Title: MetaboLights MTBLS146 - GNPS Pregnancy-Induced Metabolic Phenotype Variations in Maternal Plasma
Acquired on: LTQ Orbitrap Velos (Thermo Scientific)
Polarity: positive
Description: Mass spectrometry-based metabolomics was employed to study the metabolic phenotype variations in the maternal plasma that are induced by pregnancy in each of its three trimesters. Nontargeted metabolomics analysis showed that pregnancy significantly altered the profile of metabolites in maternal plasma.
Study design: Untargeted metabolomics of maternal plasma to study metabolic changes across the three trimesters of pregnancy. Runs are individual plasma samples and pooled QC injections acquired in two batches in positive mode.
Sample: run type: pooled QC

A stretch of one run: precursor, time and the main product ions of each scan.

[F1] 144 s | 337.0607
132.0372(0.071)|138.0730(0.065)|146.0678(0.055)|160.0671(0.040)|175.0761(0.233)|178.0170(0.035)|203.1135(1.000)|204.0166(0.705)|217.0833(0.665)|221.0695(0.116)|233.0876(0.209)|235.0928(0.036)|247.1083(0.979)|275.1258(0.058)|277.1120(0.032)|279.1274(0.600)|291.1151(0.143)|293.1801(0.147)|319.1158(0.038).

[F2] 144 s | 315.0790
137.1129(0.059)|138.0600(0.064)|153.9804(0.038)|156.0920(0.031)|182.0217(0.575)|195.1046(0.036)|211.0906(0.061)|225.1114(0.037)|239.0862(0.173)|253.1107(0.089)|256.2383(0.082)|257.1081(1.000)|258.0953(0.057)|271.1208(0.070).

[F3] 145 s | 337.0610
132.0587(0.077)|138.1234(0.071)|146.0826(0.043)|160.1106(0.031)|175.0964(0.218)|178.0717(0.040)|203.0938(1.000)|204.0448(0.694)|217.1114(0.626)|221.1255(0.116)|233.1113(0.199)|235.1394(0.034)|247.1201(0.925)|275.1263(0.070)|279.1451(0.650)|291.1301(0.163)|293.1615(0.141).

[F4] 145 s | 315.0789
137.0874(0.078)|138.0785(0.052)|154.1144(0.043)|182.0335(0.547)|195.0408(0.032)|211.0297(0.054)|225.0915(0.033)|239.1070(0.157)|253.0927(0.073)|256.1526(0.060)|257.1170(1.000)|258.1645(0.039)|271.1335(0.069).

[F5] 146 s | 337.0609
132.0385(0.070)|138.1020(0.068)|146.0515(0.040)|160.0898(0.031)|175.0828(0.219)|178.0691(0.045)|203.0896(1.000)|204.0074(0.667)|217.0801(0.642)|221.0691(0.124)|233.0807(0.191)|235.0631(0.030)|247.0949(0.953)|275.0923(0.069)|277.1202(0.031)|279.1202(0.647)|291.1118(0.153)|293.1182(0.123).

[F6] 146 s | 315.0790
136.0718(0.032)|137.1646(0.070)|138.1532(0.060)|154.0367(0.039)|156.1473(0.036)|181.1729(0.033)|182.0192(0.574)|195.0600(0.032)|211.0781(0.050)|239.1143(0.157)|253.1267(0.064)|256.1105(0.056)|257.1500(1.000)|258.1628(0.042)|271.1318(0.087).

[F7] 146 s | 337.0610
132.0451(0.073)|138.0955(0.078)|146.1414(0.036)|175.0875(0.232)|178.0535(0.047)|203.0999(1.000)|204.0243(0.702)|217.0905(0.656)|221.0886(0.116)|233.0786(0.205)|247.1408(0.946)|275.1469(0.067)|277.1452(0.034)|279.1340(0.647)|291.1335(0.154)|293.1508(0.143)|319.1340(0.031).

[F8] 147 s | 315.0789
137.1506(0.060)|138.0849(0.077)|154.0153(0.034)|156.0179(0.034)|182.0339(0.598)|195.0512(0.037)|211.0669(0.054)|225.1424(0.035)|239.1065(0.164)|253.1586(0.071)|256.1284(0.084)|257.1538(1.000)|258.1588(0.041)|271.1594(0.074).

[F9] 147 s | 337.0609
132.0786(0.079)|138.1360(0.064)|146.1010(0.035)|175.1111(0.231)|178.0681(0.036)|203.1232(1.000)|204.0467(0.731)|217.0928(0.669)|221.0958(0.105)|233.1119(0.195)|235.0985(0.033)|247.1278(0.933)|275.1605(0.076)|279.1535(0.649)|291.1402(0.171)|293.1650(0.148).

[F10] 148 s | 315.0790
136.0839(0.036)|137.1243(0.067)|138.0667(0.058)|154.0475(0.043)|156.0452(0.031)|182.0485(0.608)|195.0761(0.036)|211.1089(0.055)|225.1560(0.040)|239.1246(0.178)|253.1358(0.065)|256.1292(0.083)|257.1298(1.000)|258.1577(0.043)|271.1799(0.092).

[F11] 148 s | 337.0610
132.0431(0.069)|138.1002(0.068)|146.0353(0.042)|160.0858(0.031)|175.0723(0.236)|178.0641(0.038)|203.1032(1.000)|204.0048(0.682)|217.0574(0.612)|221.0850(0.132)|233.0934(0.209)|235.1089(0.036)|247.1169(0.937)|275.1229(0.061)|279.1086(0.642)|291.0691(0.139)|293.1502(0.157)|319.1305(0.031).

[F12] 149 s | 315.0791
136.0871(0.035)|137.1181(0.055)|138.0968(0.061)|154.0158(0.042)|156.0209(0.033)|182.0575(0.561)|195.0639(0.040)|211.0922(0.051)|225.1106(0.035)|239.1248(0.167)|253.1492(0.079)|256.1477(0.081)|257.1176(1.000)|258.0865(0.036)|271.1433(0.069).

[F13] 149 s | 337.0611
132.0543(0.074)|138.1123(0.068)|146.0578(0.049)|160.0847(0.030)|175.0869(0.245)|178.0383(0.046)|203.1085(0.963)|204.0380(0.749)|213.0999(0.034)|217.0962(0.640)|221.1051(0.122)|233.1062(0.219)|235.1072(0.035)|247.1200(1.000)|275.1226(0.078)|277.1084(0.033)|278.2130(0.032)|279.1303(0.695)|291.1364(0.172)|293.1279(0.139)|319.1072(0.033).

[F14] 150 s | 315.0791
136.1313(0.033)|137.1365(0.078)|138.0723(0.061)|154.0254(0.034)|182.0827(0.578)|195.1012(0.037)|211.1622(0.052)|225.1196(0.035)|239.1253(0.141)|253.1332(0.075)|256.1514(0.064)|257.1659(1.000)|258.1610(0.052)|271.1939(0.073).

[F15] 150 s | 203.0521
88.0591(0.226)|116.0979(0.286)|118.1068(0.157)|125.1276(0.107)|130.1292(0.076)|131.1608(0.175)|132.0844(0.053)|143.0153(0.396)|147.1598(0.193)|150.1628(0.076)|157.1256(0.285)|158.2036(0.263)|159.0615(0.197)|160.1388(0.217)|161.1179(0.121)|171.1048(0.097)|172.1628(0.470)|173.0238(0.055)|175.2055(0.244)|185.0784(1.000)|186.0821(0.232)|188.1470(0.054).

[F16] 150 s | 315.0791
137.1234(0.063)|138.0576(0.059)|154.0998(0.037)|182.0355(0.567)|195.0163(0.044)|211.0990(0.066)|239.0716(0.170)|253.1099(0.076)|256.1117(0.064)|257.1102(1.000)|258.0836(0.049)|271.1363(0.076).

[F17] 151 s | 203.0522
115.1293(0.077)|116.1496(0.358)|118.1614(0.166)|125.1392(0.170)|126.1197(0.172)|131.1186(0.063)|134.1699(0.033)|135.1668(0.089)|143.0929(0.685)|144.1424(0.058)|150.0137(0.098)|157.0464(0.245)|159.0139(0.129)|160.1180(0.264)|161.1193(0.098)|172.1616(0.386)|174.0621(0.037)|175.0732(0.294)|185.0800(1.000)|186.2392(0.311)|188.1387(0.048).

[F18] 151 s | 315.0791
136.1150(0.031)|137.1212(0.064)|138.0715(0.051)|154.0696(0.039)|156.0173(0.032)|182.0480(0.577)|195.0801(0.036)|211.0765(0.054)|239.1288(0.171)|253.1260(0.082)|256.1779(0.080)|257.1271(1.000)|258.1105(0.062)|271.1695(0.071).

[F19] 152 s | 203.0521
72.0773(0.102)|83.1082(0.098)|88.0416(0.198)|105.1313(0.085)|113.0882(0.071)|116.0910(0.445)|118.1085(0.193)|132.1732(0.067)|133.1466(0.230)|135.0116(0.083)|143.1168(0.580)|147.1785(0.072)|150.0334(0.104)|157.0443(0.350)|158.1144(0.478)|160.0580(0.083)|161.1898(0.235)|172.1616(0.329)|173.0838(0.089)|175.0856(0.327)|185.0801(1.000)|186.0638(0.138).

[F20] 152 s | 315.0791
136.0871(0.031)|137.1658(0.060)|138.0958(0.056)|182.0439(0.550)|211.0823(0.053)|225.1295(0.034)|239.1012(0.153)|253.1533(0.067)|256.1295(0.064)|257.1385(1.000)|258.1346(0.040)|271.1657(0.063).

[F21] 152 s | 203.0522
88.0171(0.310)|115.0550(0.108)|116.0444(0.314)|118.0452(0.275)|130.0710(0.099)|131.0768(0.077)|133.0565(0.153)|135.0680(0.088)|143.1194(0.588)|147.0424(0.075)|150.1083(0.191)|157.0822(0.346)|158.1379(0.302)|159.1972(0.180)|160.1191(0.229)|161.1100(0.109)|171.0204(0.111)|172.0781(0.499)|175.0827(0.258)|184.9985(1.000)|186.1129(0.275)|188.0863(0.160).

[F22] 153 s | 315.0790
137.1454(0.062)|138.0922(0.063)|154.0638(0.045)|182.0644(0.504)|195.0711(0.030)|211.0686(0.057)|239.0940(0.159)|253.1507(0.067)|256.1488(0.068)|257.1462(1.000)|258.1159(0.039)|271.1487(0.071).

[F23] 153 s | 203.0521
115.1237(0.136)|116.1055(0.248)|118.1202(0.158)|125.1169(0.131)|126.0969(0.059)|131.0955(0.071)|135.1041(0.105)|143.1126(0.405)|145.0519(0.051)|147.1608(0.098)|150.1310(0.101)|157.1072(0.168)|158.1604(0.295)|159.1000(0.084)|160.0973(0.192)|161.1524(0.215)|171.0762(0.123)|172.1392(0.389)|173.1987(0.044)|175.1087(0.130)|185.0872(1.000)|186.0657(0.258).

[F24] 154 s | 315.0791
137.1404(0.072)|138.0814(0.050)|154.0532(0.041)|182.0687(0.559)|195.1358(0.032)|211.0850(0.051)|225.0960(0.037)|239.1340(0.170)|253.1518(0.069)|256.1674(0.078)|257.1490(1.000)|258.1216(0.036)|271.1884(0.080).

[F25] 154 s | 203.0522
88.0641(0.191)|116.1572(0.232)|117.1039(0.053)|118.1308(0.110)|130.1724(0.071)|131.0073(0.060)|135.1353(0.081)|143.0453(0.562)|150.0372(0.122)|157.1023(0.418)|158.1861(0.252)|159.0619(0.247)|160.0108(0.161)|161.1672(0.119)|167.1554(0.140)|171.0754(0.310)|172.1447(0.215)|173.0482(0.042)|175.1067(0.372)|185.1066(1.000)|186.1060(0.194)|188.2342(0.106).

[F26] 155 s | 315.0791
136.0808(0.033)|137.1440(0.061)|138.0621(0.051)|154.0387(0.035)|181.1707(0.030)|182.0394(0.522)|195.0434(0.031)|211.0699(0.049)|225.0731(0.031)|239.0811(0.139)|253.1104(0.071)|256.1424(0.069)|257.1110(1.000)|258.1300(0.033)|271.1381(0.084).

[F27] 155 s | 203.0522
88.0622(0.240)|100.1177(0.425)|117.1440(0.094)|118.0964(0.221)|119.0382(0.087)|125.1696(0.300)|131.0976(0.103)|133.1460(0.248)|135.0514(0.108)|143.1100(0.678)|146.0817(0.134)|147.1791(0.245)|157.0885(0.413)|158.0888(0.499)|159.1115(0.088)|160.0897(0.469)|161.0437(0.168)|171.0334(0.273)|172.0484(0.518)|175.1309(0.422)|185.1201(1.000)|186.1169(0.237).

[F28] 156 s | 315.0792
136.0696(0.037)|137.1327(0.059)|138.0654(0.059)|154.0555(0.046)|182.0571(0.559)|211.0632(0.047)|239.0947(0.157)|253.1326(0.073)|256.1100(0.070)|257.1322(1.000)|258.1275(0.034)|271.1286(0.082).

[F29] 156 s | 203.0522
88.0738(0.205)|116.0674(0.301)|119.1380(0.059)|125.1338(0.091)|130.0847(0.058)|131.0890(0.100)|135.0899(0.117)|143.0644(0.478)|147.1026(0.130)|150.1666(0.149)|157.0726(0.308)|158.1597(0.283)|159.1248(0.114)|160.1968(0.204)|161.1894(0.145)|167.1513(0.069)|171.0908(0.126)|172.0773(0.239)|175.0655(0.362)|185.0889(1.000)|186.0664(0.157)|186.8376(0.056).

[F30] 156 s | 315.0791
137.1323(0.060)|138.0988(0.049)|154.0099(0.031)|182.0500(0.541)|211.1014(0.049)|239.1239(0.154)|253.1151(0.059)|256.1653(0.066)|257.1483(1.000)|258.1492(0.033)|271.1459(0.062).

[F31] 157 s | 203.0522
88.1061(0.206)|100.1257(0.445)|105.0753(0.074)|113.0357(0.073)|118.1116(0.107)|125.0822(0.357)|131.0596(0.106)|133.1781(0.137)|135.0973(0.092)|143.0601(0.528)|150.1188(0.115)|157.0959(0.349)|158.1910(0.302)|159.1125(0.221)|160.1653(0.307)|161.1847(0.110)|171.0729(0.180)|172.1693(0.263)|175.1805(0.496)|185.0650(1.000)|186.1562(0.191)|188.1575(0.094).

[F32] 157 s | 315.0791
137.1310(0.067)|138.0603(0.062)|154.0946(0.042)|182.0375(0.570)|195.1562(0.030)|211.0632(0.045)|239.1063(0.168)|253.1585(0.077)|256.1397(0.071)|257.1664(1.000)|258.1135(0.034)|271.1789(0.079).

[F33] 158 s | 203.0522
88.0592(0.177)|115.1270(0.080)|116.1065(0.170)|118.0941(0.072)|126.1472(0.142)|133.1603(0.119)|135.1721(0.094)|143.0361(0.389)|147.1201(0.133)|157.0443(0.326)|158.2081(0.238)|159.0920(0.127)|160.1372(0.185)|161.1538(0.162)|170.1546(0.061)|171.1585(0.120)|172.1353(0.186)|173.0535(0.070)|175.0479(0.291)|185.0923(1.000)|186.1389(0.154)|188.1269(0.082).

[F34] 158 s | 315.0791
137.1034(0.059)|138.0592(0.054)|154.0329(0.036)|156.0223(0.033)|182.0351(0.535)|195.0370(0.038)|211.0673(0.057)|225.0595(0.031)|239.1119(0.160)|253.1153(0.075)|256.1016(0.068)|257.1154(1.000)|258.1133(0.032)|271.1219(0.081).

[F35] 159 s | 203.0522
83.0774(0.064)|100.1086(0.449)|105.0690(0.091)|117.1185(0.099)|118.0444(0.165)|130.0267(0.094)|133.0946(0.354)|135.1017(0.118)|143.0132(0.505)|149.9737(0.103)|157.0738(0.262)|158.1840(0.305)|158.9829(0.110)|160.1622(0.229)|161.1322(0.163)|171.1829(0.121)|172.0652(0.468)|172.9507(0.102)|175.0788(0.385)|185.1506(1.000)|186.0924(0.227)|188.1019(0.065).

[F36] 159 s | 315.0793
137.1395(0.065)|138.1005(0.058)|154.0478(0.037)|182.0617(0.546)|195.1114(0.034)|211.0847(0.054)|225.0860(0.035)|239.1465(0.159)|253.1519(0.073)|256.1675(0.079)|257.1622(1.000)|258.1498(0.037)|271.1824(0.072).

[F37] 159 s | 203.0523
70.0451(0.048)|83.0483(0.051)|88.0501(0.148)|116.1310(0.194)|118.0757(0.092)|125.0803(0.113)|131.1368(0.092)|133.1700(0.167)|142.9538(0.503)|145.1619(0.055)|147.1639(0.062)|150.1040(0.054)|157.1060(0.230)|158.1946(0.128)|159.0725(0.050)|160.1175(0.173)|164.9962(0.071)|171.0115(0.133)|172.1337(0.308)|175.1952(0.200)|185.1330(1.000)|186.0737(0.183).

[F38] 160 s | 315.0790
136.0322(0.035)|137.1234(0.076)|138.0699(0.058)|154.0154(0.037)|182.0370(0.553)|195.0402(0.031)|211.0499(0.057)|225.1033(0.044)|239.1156(0.165)|253.1465(0.070)|256.1140(0.072)|257.1361(1.000)|258.1136(0.041)|271.1393(0.085).

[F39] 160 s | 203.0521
109.1180(0.056)|113.1104(0.076)|116.1551(0.217)|117.0758(0.102)|121.1122(0.154)|125.1278(0.197)|130.1611(0.080)|131.1570(0.095)|135.0328(0.052)|143.1573(0.358)|146.1032(0.071)|150.0443(0.036)|157.0258(0.296)|158.1520(0.368)|159.1748(0.103)|160.1470(0.183)|171.1076(0.174)|172.2074(0.362)|173.1753(0.076)|175.1206(0.246)|185.1556(1.000)|186.1540(0.230).

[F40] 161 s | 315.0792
137.1118(0.064)|138.0517(0.058)|153.9958(0.034)|181.1353(0.031)|182.0206(0.547)|211.0396(0.056)|239.0778(0.156)|253.1696(0.071)|256.1328(0.071)|257.1140(1.000)|258.0684(0.036)|271.1454(0.075).

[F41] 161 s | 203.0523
88.0541(0.189)|116.1500(0.162)|118.0805(0.115)|119.1316(0.047)|121.1445(0.065)|126.0810(0.146)|130.1668(0.052)|131.1446(0.113)|135.1431(0.041)|143.1125(0.351)|157.1047(0.178)|158.1616(0.232)|159.1060(0.184)|160.1266(0.185)|161.1884(0.156)|171.0760(0.120)|173.1433(0.056)|175.0771(0.166)|183.0570(0.045)|185.1116(1.000)|186.0567(0.186)|187.0377(0.035).

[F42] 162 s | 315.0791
136.0877(0.031)|137.1350(0.065)|138.0721(0.054)|154.0372(0.039)|182.0908(0.566)|211.0865(0.054)|225.1318(0.030)|239.1417(0.172)|253.1981(0.059)|256.1914(0.081)|257.1532(1.000)|271.1752(0.078).

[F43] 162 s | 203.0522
72.0941(0.077)|88.1190(0.181)|100.0577(0.494)|116.1495(0.156)|118.1341(0.102)|125.0790(0.229)|126.1539(0.192)|131.0977(0.077)|133.0894(0.151)|143.1342(0.565)|150.0389(0.145)|157.1104(0.234)|158.0638(0.150)|159.1361(0.169)|160.0853(0.277)|161.1230(0.084)|171.0694(0.130)|172.1535(0.375)|173.1473(0.076)|175.1410(0.226)|185.1072(1.000)|186.0683(0.293).

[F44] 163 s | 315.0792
137.1061(0.055)|138.0536(0.064)|154.0568(0.037)|182.0385(0.558)|195.0434(0.035)|211.0594(0.053)|225.1154(0.037)|239.1017(0.172)|253.1227(0.072)|256.1423(0.073)|257.1259(1.000)|271.1403(0.076).

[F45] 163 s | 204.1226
85.0602(1.000)|144.1762(0.070)|145.0800(0.900).

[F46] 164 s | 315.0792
137.1557(0.062)|138.0736(0.055)|154.1603(0.037)|156.0224(0.032)|182.0431(0.574)|195.1370(0.039)|211.0904(0.061)|225.1158(0.038)|239.0966(0.166)|253.1358(0.068)|256.1693(0.061)|257.1232(1.000)|258.1567(0.030)|271.1403(0.074).

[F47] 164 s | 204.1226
85.0547(1.000)|144.1458(0.073)|145.0587(0.929).

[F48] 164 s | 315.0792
136.0897(0.032)|137.1452(0.071)|138.0784(0.056)|154.0301(0.038)|156.1154(0.031)|182.0326(0.557)|195.0504(0.038)|211.0779(0.058)|225.1075(0.031)|239.1181(0.160)|253.1440(0.075)|256.1534(0.079)|257.1464(1.000)|271.1271(0.075).

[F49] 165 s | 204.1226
85.0550(1.000)|144.1480(0.073)|145.0665(0.883).

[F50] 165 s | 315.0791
137.1381(0.064)|138.0547(0.051)|154.0388(0.031)|182.0684(0.567)|195.0845(0.032)|211.0889(0.050)|239.1016(0.180)|253.1422(0.063)|256.1462(0.071)|257.1555(1.000)|258.1229(0.039)|271.1099(0.082).

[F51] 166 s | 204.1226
85.0595(1.000)|145.0777(0.908).

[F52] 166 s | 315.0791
136.1478(0.030)|137.1450(0.066)|138.0835(0.049)|154.1310(0.046)|182.0747(0.571)|211.0950(0.044)|225.1255(0.034)|239.1247(0.153)|253.2405(0.069)|256.1438(0.069)|257.1486(1.000)|271.1380(0.077).

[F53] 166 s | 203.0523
100.1345(0.556)|118.0331(0.087)|121.1332(0.069)|125.1437(0.326)|129.1148(0.293)|131.1655(0.056)|133.1681(0.079)|135.1262(0.046)|143.1056(0.358)|147.0876(0.086)|156.9881(0.230)|158.1704(0.127)|159.0806(0.139)|160.1147(0.206)|161.1620(0.135)|167.1814(0.046)|171.0830(0.136)|172.2051(0.147)|175.1404(0.253)|185.0825(1.000)|186.1355(0.276)|193.9471(0.047).

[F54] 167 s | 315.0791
136.0426(0.031)|137.0987(0.057)|138.0963(0.060)|154.0503(0.036)|156.0501(0.031)|182.0315(0.545)|195.0624(0.033)|211.0894(0.053)|225.0679(0.031)|239.0857(0.159)|253.1298(0.069)|256.1507(0.068)|257.1194(1.000)|258.0768(0.030)|271.1614(0.075).

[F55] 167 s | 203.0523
83.1062(0.053)|88.0835(0.126)|100.1301(0.465)|115.1417(0.062)|116.1355(0.171)|118.0697(0.116)|126.1294(0.167)|129.1605(0.174)|133.0775(0.123)|143.0768(0.314)|147.1254(0.105)|150.0766(0.069)|156.9396(0.235)|159.0961(0.087)|160.1084(0.199)|161.1807(0.115)|170.9895(0.071)|172.1464(0.187)|173.1010(0.051)|175.1151(0.237)|185.0913(1.000)|186.0020(0.171).

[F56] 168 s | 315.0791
137.1527(0.059)|138.0935(0.062)|154.0391(0.035)|156.1828(0.031)|182.0809(0.573)|195.2054(0.033)|211.1113(0.062)|225.1547(0.039)|239.1260(0.179)|253.2056(0.063)|256.1519(0.069)|257.1854(1.000)|258.1595(0.039)|271.1996(0.090).

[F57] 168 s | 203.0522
100.1042(0.451)|104.9671(0.041)|113.1423(0.034)|118.1066(0.132)|126.1674(0.190)|131.1249(0.038)|135.1379(0.035)|143.1439(0.365)|144.0942(0.037)|150.1821(0.059)|157.0179(0.216)|158.1113(0.135)|159.0582(0.151)|171.1531(0.053)|172.2205(0.216)|173.0126(0.044)|175.1549(0.281)|185.1036(1.000)|186.1111(0.195).

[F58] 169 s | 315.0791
137.1678(0.062)|138.0760(0.061)|154.0447(0.038)|182.0535(0.549)|195.0976(0.037)|211.0680(0.054)|225.0852(0.040)|239.1357(0.167)|253.1497(0.076)|256.1620(0.060)|257.1477(1.000)|258.0645(0.038)|271.1599(0.074).

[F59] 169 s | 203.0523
88.0875(0.145)|100.1348(0.427)|116.0603(0.166)|118.0517(0.110)|125.1361(0.231)|126.1300(0.222)|129.0931(0.296)|131.0688(0.112)|133.1398(0.156)|143.0673(0.339)|145.1880(0.108)|147.1381(0.146)|157.0115(0.287)|158.0376(0.264)|159.0410(0.200)|160.0402(0.218)|161.1378(0.143)|171.1840(0.167)|172.0858(0.286)|175.1429(0.273)|185.0450(1.000)|186.1070(0.282).

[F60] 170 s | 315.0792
136.0564(0.030)|137.1391(0.059)|138.0582(0.059)|154.0008(0.036)|182.0472(0.585)|195.0527(0.035)|211.0778(0.052)|225.1324(0.034)|239.1143(0.176)|253.1366(0.070)|256.1679(0.067)|257.1386(1.000)|271.1361(0.075).
